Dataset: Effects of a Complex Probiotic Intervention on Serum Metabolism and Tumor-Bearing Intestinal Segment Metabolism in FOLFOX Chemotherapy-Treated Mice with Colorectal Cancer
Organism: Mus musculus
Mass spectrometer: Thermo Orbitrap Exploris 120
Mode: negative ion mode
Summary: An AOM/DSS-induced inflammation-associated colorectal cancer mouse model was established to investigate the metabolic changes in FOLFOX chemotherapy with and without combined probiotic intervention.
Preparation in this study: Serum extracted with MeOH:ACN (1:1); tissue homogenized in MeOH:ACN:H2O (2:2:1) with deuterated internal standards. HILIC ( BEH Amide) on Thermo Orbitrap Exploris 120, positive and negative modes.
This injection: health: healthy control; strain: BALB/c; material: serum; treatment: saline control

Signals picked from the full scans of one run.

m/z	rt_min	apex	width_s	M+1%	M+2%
437.266	2.71	2.6e4	6	-	-
209.948	2.72	1.0e6	4	12	12
134.894	2.72	2.1e5	4	-	-
460.984	2.72	8.1e4	3	-	-
136.891	2.72	7.0e4	4	-	-
225.926	2.72	5.4e4	4	-	-
263.037	2.72	3.8e4	4	-	-
235.953	2.72	2.6e4	3	-	-
242.014	2.72	2.2e4	4	-	-
267.009	2.73	7.4e5	4	4	-
109.040	2.73	3.3e5	7	-	-
503.977	2.73	1.2e5	3	-	-
194.905	2.73	7.2e4	4	-	-
342.994	2.73	4.2e4	3	-	-
351.986	2.73	2.7e4	3	-	-
138.987	2.73	2.7e4	15	-	-
390.293	2.73	2.6e4	8	-	-
387.052	2.74	1.9e6	3	11	-
403.026	2.74	1.0e6	3	12	8
608.046	2.74	8.2e5	3	17	-
592.072	2.74	6.7e5	3	21	-
116.035	2.74	4.5e5	3	-	-
488.003	2.74	3.9e5	3	-	-
472.029	2.74	3.2e5	3	-	-
397.114	2.74	2.7e5	3	-	-
813.066	2.74	2.2e5	3	-	-
624.020	2.74	2.0e5	3	-	-
365.070	2.74	1.9e5	3	-	-
797.093	2.74	1.4e5	3	-	-
282.982	2.74	1.2e5	3	-	-
829.041	2.74	1.2e5	3	-	-
466.012	2.74	7.3e4	3	-	-
445.131	2.74	6.3e4	4	-	-
468.169	2.74	6.1e4	3	-	-
411.093	2.74	3.7e4	3	-	-
395.116	2.74	3.6e4	5	-	-
419.115	2.74	3.3e4	3	-	-
493.096	2.74	3.0e4	3	-	-
369.120	2.76	1.7e6	3	13	-
181.071	2.76	1.1e6	5	7	-
96.020	2.76	6.0e5	3	-	-
244.066	2.76	4.9e5	3	-	-
368.123	2.76	4.3e5	3	-	-
278.980	2.76	3.9e5	3	-	-
277.072	2.76	3.5e5	3	-	-
259.012	2.76	1.9e5	4	-	-
299.967	2.76	1.4e5	3	-	-
463.038	2.76	1.2e5	3	-	-
276.076	2.76	9.3e4	5	-	-
239.990	2.76	7.7e4	3	-	-
227.128	2.76	7.7e4	7	-	-
121.999	2.76	6.3e4	3	-	-
329.247	2.76	4.7e4	11	-	-
280.007	2.76	4.4e4	4	-	-
141.016	2.77	2.0e6	7	-	-
98.024	2.77	1.1e6	7	-	-
217.047	2.77	5.1e5	3	-	-
229.118	2.77	3.5e5	3	-	-
340.020	2.77	2.8e5	5	-	-
235.082	2.77	2.3e5	5	-	-
339.091	2.77	2.1e5	4	-	-
264.034	2.77	2.0e5	6	-	-
219.045	2.77	1.4e5	4	-	-
259.129	2.77	1.3e5	3	-	-
144.066	2.77	1.1e5	3	-	-
572.125	2.77	1.1e5	3	-	-
112.040	2.77	9.5e4	27	-	-
485.028	2.77	8.4e4	4	-	-
469.055	2.77	8.3e4	4	-	-
425.008	2.77	7.3e4	4	-	-
545.040	2.77	6.6e4	3	-	-
409.034	2.77	5.9e4	3	-	-
279.929	2.77	4.6e4	3	-	-
690.048	2.77	3.8e4	3	-	-
85.029	2.78	1.5e6	3	-	-
179.020	2.78	5.9e5	3	-	-
95.013	2.78	5.0e5	2	-	-
114.027	2.78	4.7e5	2	-	-
103.040	2.78	4.1e5	9	-	-
142.050	2.78	2.0e5	3	-	-
322.113	2.78	1.8e5	3	-	-
226.057	2.78	1.6e5	3	-	-
189.066	2.78	1.4e5	5	-	-
122.975	2.78	1.3e5	6	-	-
422.022	2.78	1.2e5	4	-	-
140.023	2.78	8.8e4	5	-	-
461.126	2.78	8.6e4	5	-	-
111.031	2.78	8.4e4	5	-	-
296.098	2.78	7.3e4	3	-	-
383.993	2.78	6.2e4	4	-	-
133.050	2.78	6.1e4	3	-	-
437.997	2.78	6.0e4	3	-	-
186.076	2.78	5.6e4	5	-	-
158.939	2.78	5.0e4	7	-	-
310.150	2.79	1.3e6	5	13	-
183.028	2.79	7.8e5	5	-	-
243.098	2.79	5.8e5	3	-	-
117.019	2.79	3.8e5	7	-	-
283.097	2.79	3.7e5	6	-	-
130.050	2.79	3.5e5	3	-	-
156.052	2.79	3.0e5	5	-	-
383.145	2.79	2.8e5	4	30	-
99.008	2.79	2.6e5	3	-	-
129.019	2.79	2.5e5	11	-	-
255.071	2.79	2.4e5	5	-	-
362.094	2.79	2.1e5	3	-	-
205.052	2.79	1.7e5	12	-	-
115.003	2.79	1.7e5	9	-	-
313.169	2.79	1.6e5	5	-	-
200.092	2.79	1.3e5	5	-	-
343.069	2.79	1.2e5	5	-	-
236.104	2.79	1.2e5	7	-	-
112.015	2.79	1.1e5	6	-	-
72.993	2.79	1.1e5	5	-	-
163.006	2.79	1.0e5	8	-	-
208.028	2.79	9.5e4	8	-	-
463.326	2.79	9.4e4	9	-	-
246.074	2.79	9.1e4	5	-	-
258.981	2.79	7.4e4	6	-	-
613.297	2.79	7.4e4	5	-	-
119.040	2.79	7.2e4	5	-	-
102.019	2.79	7.1e4	6	-	-
229.002	2.79	6.5e4	4	-	-
114.019	2.79	6.5e4	8	-	-
260.979	2.79	6.5e4	5	-	-
151.006	2.79	6.4e4	3	-	-
335.108	2.79	6.4e4	5	-	-
204.013	2.79	5.7e4	7	-	-
101.029	2.79	5.5e4	3	-	-
244.081	2.79	5.2e4	6	-	-
325.183	2.79	5.0e4	6	-	-
286.016	2.79	4.9e4	4	-	-
298.245	2.79	4.8e4	6	-	-
210.026	2.79	4.1e4	6	-	-
348.042	2.79	3.8e4	7	-	-
359.118	2.80	2.0e6	4	14	-
87.008	2.80	1.4e6	8	-	-
201.025	2.80	1.3e6	35	-	-
546.170	2.80	1.1e6	5	-	-
324.092	2.80	8.0e5	6	-	-
278.087	2.80	7.7e5	5	11	-
125.024	2.80	7.0e5	3	-	-
240.080	2.80	6.6e5	11	-	-
267.082	2.80	6.5e5	4	-	-
129.030	2.80	6.4e5	5	-	-
309.092	2.80	4.9e5	5	11	-
82.029	2.80	4.5e5	11	-	-
179.045	2.80	3.5e5	3	-	-
281.087	2.80	3.2e5	6	-	-
285.100	2.80	3.2e5	5	-	-
473.238	2.80	3.0e5	4	17	-
268.066	2.80	2.7e5	5	-	-
285.070	2.80	2.6e5	5	-	-
169.061	2.80	2.5e5	7	-	-
253.055	2.80	2.5e5	3	-	-
124.007	2.80	2.1e5	3	-	-
229.144	2.80	1.8e5	3	-	-
150.048	2.80	1.7e5	11	-	-
325.160	2.80	1.6e5	3	-	-
309.064	2.80	1.6e5	10	-	-
265.068	2.80	1.4e5	5	-	-
282.082	2.80	1.3e5	4	-	-
196.061	2.80	1.3e5	3	-	-
299.097	2.80	1.3e5	3	-	-
261.046	2.80	1.3e5	5	-	-
94.980	2.80	1.2e5	11	-	-
282.100	2.80	1.1e5	3	-	-
385.114	2.80	1.0e5	4	-	-
267.232	2.80	1.0e5	37	-	-
154.036	2.80	9.7e4	3	-	-
293.048	2.80	9.4e4	9	-	-
349.124	2.80	8.5e4	5	-	-
161.008	2.80	7.5e4	12	-	-
321.079	2.80	7.5e4	5	-	-
516.197	2.80	7.4e4	3	-	-
366.138	2.80	7.2e4	5	-	-
171.014	2.80	7.2e4	4	-	-
145.038	2.80	7.0e4	11	-	-
164.067	2.80	5.7e4	3	-	-
368.018	2.80	5.4e4	5	-	-
311.166	2.80	5.3e4	3	-	-
91.776	2.80	5.3e4	4	-	-
126.905	2.80	5.3e4	7	-	-
298.993	2.80	5.2e4	3	-	-
175.952	2.80	5.1e4	3	-	-
238.993	2.80	4.9e4	4	-	-
292.102	2.80	4.8e4	3	-	-
155.020	2.80	4.6e4	3	-	-
157.993	2.80	4.4e4	6	-	-
387.140	2.80	4.2e4	3	-	-
87.020	2.81	4.5e5	5	-	-
299.005	2.81	3.0e5	5	-	-
191.019	2.81	2.6e5	14	-	-
283.028	2.81	2.6e5	5	-	-
292.085	2.81	2.1e5	3	-	-
147.066	2.81	1.9e5	3	-	-
311.061	2.81	1.6e5	5	-	-
130.998	2.81	1.4e5	6	-	-
463.091	2.81	1.3e5	5	-	-
86.024	2.81	1.3e5	7	-	-
174.992	2.81	1.2e5	13	-	-
220.995	2.81	1.1e5	16	-	-
243.134	2.81	1.0e5	3	-	-
337.053	2.81	1.0e5	5	-	-
153.016	2.81	8.5e4	3	-	-
192.028	2.81	8.2e4	5	-	-
113.035	2.81	5.5e4	7	-	-
424.030	2.81	5.2e4	3	-	-
314.979	2.81	4.5e4	5	-	-
285.084	2.81	4.1e4	5	-	-
449.107	2.81	4.1e4	4	-	-
193.035	2.82	5.4e5	11	-	-
254.015	2.82	3.9e5	3	-	-
550.313	2.82	3.1e5	3	-	-
105.037	2.82	3.0e5	16	-	-
333.006	2.82	2.6e5	3	-	-
99.008	2.82	2.4e5	3	-	-
160.061	2.82	1.7e5	4	-	-
271.129	2.82	1.6e5	3	-	-
307.083	2.82	1.6e5	4	-	-
235.118	2.82	1.4e5	3	-	-
357.108	2.82	1.4e5	3	-	-
162.022	2.82	1.3e5	3	-	-
278.069	2.82	1.1e5	4	-	-
401.074	2.82	1.1e5	3	-	-
223.019	2.82	1.0e5	4	-	-
537.171	2.82	9.6e4	3	-	-
509.037	2.82	9.1e4	4	-	-
452.081	2.82	7.7e4	5	-	-
396.981	2.82	7.1e4	4	-	-
305.009	2.82	6.7e4	3	-	-
158.988	2.82	6.7e4	5	-	-
305.022	2.82	6.5e4	3	-	-
297.082	2.82	6.2e4	5	-	-
218.039	2.82	5.5e4	5	-	-
204.055	2.82	5.0e4	5	-	-
282.032	2.82	4.9e4	6	-	-
145.098	2.82	4.6e4	7	-	-
158.045	2.82	4.4e4	7	-	-
211.000	2.83	1.5e6	3	-	-
306.032	2.83	3.4e5	3	-	-
150.039	2.83	2.5e5	3	-	-
290.055	2.83	2.1e5	3	-	-
203.022	2.83	1.9e5	33	-	-
82.954	2.83	1.7e5	13	-	-
157.025	2.83	1.4e5	3	-	-
333.048	2.83	1.3e5	3	-	-
219.076	2.83	1.1e5	3	-	-
121.039	2.83	1.0e5	10	-	-
236.970	2.83	7.9e4	43	-	-
88.012	2.83	3.6e4	4	-	-
281.066	2.85	3.3e5	3	-	-
179.107	2.85	1.8e5	3	-	-
132.867	2.85	1.7e5	14	-	-
223.096	2.85	1.4e5	3	-	-
302.071	2.85	8.2e4	7	-	-
163.061	2.85	5.4e4	8	-	-
307.262	2.85	5.2e4	3	-	-
79.957	2.86	1.8e6	2	-	-
124.000	2.86	1.1e6	5	-	-
137.035	2.86	5.4e5	3	-	-
225.087	2.86	2.4e5	3	-	-
124.040	2.86	1.5e5	5	-	-
307.045	2.86	1.4e5	3	-	-
124.023	2.86	1.3e5	5	-	-
523.026	2.86	9.2e4	3	-	-
278.980	2.87	6.2e5	5	13	-
235.081	2.87	4.3e5	3	-	-
181.000	2.87	3.5e5	6	-	-
999.106	2.88	1.5e6	3	-	-
771.059	2.88	4.1e5	3	-	-
269.248	2.88	2.1e5	67	-	-
155.001	2.88	1.6e5	45	-	-
331.011	2.88	1.6e5	4	-	-
257.238	2.88	1.3e5	26	-	-
664.011	2.88	7.7e4	5	-	-
141.016	2.89	1.5e6	3	-	-
125.006	2.89	1.3e6	5	-	-
492.118	2.89	7.8e5	5	22	-
125.004	2.89	7.3e5	5	-	-
286.059	2.89	6.6e5	5	-	-
521.032	2.89	4.9e5	4	-	-
411.981	2.89	3.9e5	4	-	-
396.004	2.89	3.4e5	4	-	-
555.153	2.89	3.3e5	6	28	-
537.004	2.89	3.3e5	4	-	-
346.989	2.89	3.1e5	5	-	-
646.045	2.89	3.0e5	4	-	-
662.015	2.89	2.6e5	3	-	-
242.077	2.89	2.0e5	3	-	-
491.122	2.89	2.0e5	5	-	-
146.045	2.89	2.0e5	2	-	-
554.156	2.89	1.9e5	5	-	-
307.138	2.89	1.9e5	3	-	-
199.071	2.89	1.8e5	11	-	-
387.106	2.89	1.7e5	5	-	-
166.017	2.89	1.2e5	5	-	-
128.007	2.89	7.4e4	3	-	-
459.295	2.89	6.6e4	10	-	-
486.997	2.89	5.9e4	11	-	-
332.078	2.90	1.8e6	3	34	-
181.028	2.90	1.4e6	3	-	-
286.977	2.90	1.1e6	3	-	-
211.038	2.90	6.1e5	3	-	-
281.995	2.90	6.0e5	7	-	-
403.101	2.90	5.5e5	6	14	-
484.132	2.90	4.4e5	3	-	-
116.928	2.90	4.0e5	11	-	-
97.029	2.90	3.7e5	4	-	-
235.973	2.90	2.5e5	43	-	-
272.998	2.90	2.3e5	3	-	-
433.973	2.90	2.3e5	5	-	-
417.999	2.90	2.3e5	5	-	-
266.018	2.90	2.1e5	5	-	-
283.067	2.90	1.9e5	14	-	-
81.953	2.90	1.8e5	5	-	-
241.081	2.90	1.7e5	10	-	-
147.029	2.90	1.5e5	11	-	-
227.128	2.90	1.5e5	3	-	-
364.090	2.90	1.4e5	7	-	-
185.056	2.90	1.3e5	8	-	-
210.016	2.90	1.2e5	5	-	-
493.984	2.90	1.2e5	4	-	-
106.980	2.90	1.2e5	4	-	-
173.081	2.90	1.2e5	5	-	-
288.973	2.90	1.2e5	6	-	-
464.106	2.90	1.1e5	5	-	-
251.095	2.90	1.1e5	7	-	-
574.955	2.90	9.9e4	4	-	-
222.061	2.90	9.6e4	10	-	-
243.047	2.90	9.4e4	5	-	-
284.043	2.90	7.1e4	10	-	-
85.029	2.91	2.0e6	5	7	-
87.008	2.91	1.8e6	3	-	-
359.118	2.91	1.7e6	3	-	-
95.013	2.91	1.3e6	2	-	-
125.024	2.91	8.8e5	7	-	-
221.066	2.91	7.5e5	11	11	-
206.009	2.91	6.1e5	3	-	-
83.013	2.91	5.7e5	5	-	-
274.139	2.91	5.3e5	3	-	-
73.029	2.91	5.0e5	11	-	-
103.003	2.91	3.0e5	11	-	-
115.040	2.91	2.8e5	5	-	-
268.066	2.91	2.7e5	3	-	-
88.004	2.91	2.7e5	3	-	-
321.066	2.91	2.6e5	3	-	-
225.061	2.91	2.3e5	11	-	-
329.027	2.91	2.3e5	3	-	-
299.185	2.91	2.2e5	2	-	-
261.046	2.91	1.7e5	3	-	-
99.045	2.91	1.6e5	10	-	-
221.983	2.91	1.6e5	4	-	-
190.071	2.91	1.6e5	2	-	-
202.071	2.91	1.5e5	5	-	-
337.053	2.91	1.1e5	3	-	-
435.295	2.91	1.0e5	9	-	-
288.012	2.91	1.0e5	3	-	-
294.178	2.91	8.5e4	11	-	-
550.175	2.91	8.5e4	3	-	-
357.108	2.91	8.4e4	4	-	-
81.034	2.91	8.3e4	9	-	-
80.965	2.91	8.2e4	5	-	-
345.001	2.91	7.8e4	4	-	-
379.972	2.91	7.5e4	3	-	-
142.014	2.91	7.0e4	10	-	-
311.168	2.91	6.9e4	3	-	-
321.078	2.91	6.2e4	3	-	-
270.251	2.91	5.7e4	4	-	-
91.776	2.91	4.5e4	4	-	-
546.170	2.92	1.2e6	4	-	-
139.026	2.92	1.1e6	4	-	-
326.108	2.92	6.9e5	3	-	-
183.034	2.92	5.0e5	4	-	-
105.019	2.92	3.0e5	6	-	-
173.056	2.92	2.8e5	10	-	-
226.082	2.92	2.4e5	4	-	-
155.046	2.92	2.3e5	11	-	-
75.008	2.92	2.3e5	12	-	-
116.035	2.92	2.3e5	4	-	-
172.061	2.92	2.3e5	7	-	-
195.050	2.92	2.2e5	5	-	-
363.998	2.92	1.9e5	3	-	-
267.082	2.92	1.9e5	3	-	-
299.005	2.92	1.8e5	3	-	-
199.010	2.92	1.3e5	10	-	-
223.019	2.92	1.3e5	3	-	-
134.045	2.92	1.2e5	2	-	-
285.081	2.92	1.1e5	3	-	-
163.024	2.92	1.0e5	10	-	-
133.014	2.92	7.6e4	14	-	-
158.045	2.92	7.1e4	3	-	-
219.006	2.92	6.7e4	3	-	-
171.040	2.92	6.2e4	3	-	-
298.993	2.92	6.0e4	3	-	-
299.258	2.92	5.6e4	4	-	-
261.058	2.92	5.5e4	4	-	-
326.144	2.93	2.7e5	2	-	-
301.201	2.93	2.5e5	3	-	-
202.025	2.93	1.6e5	10	-	-
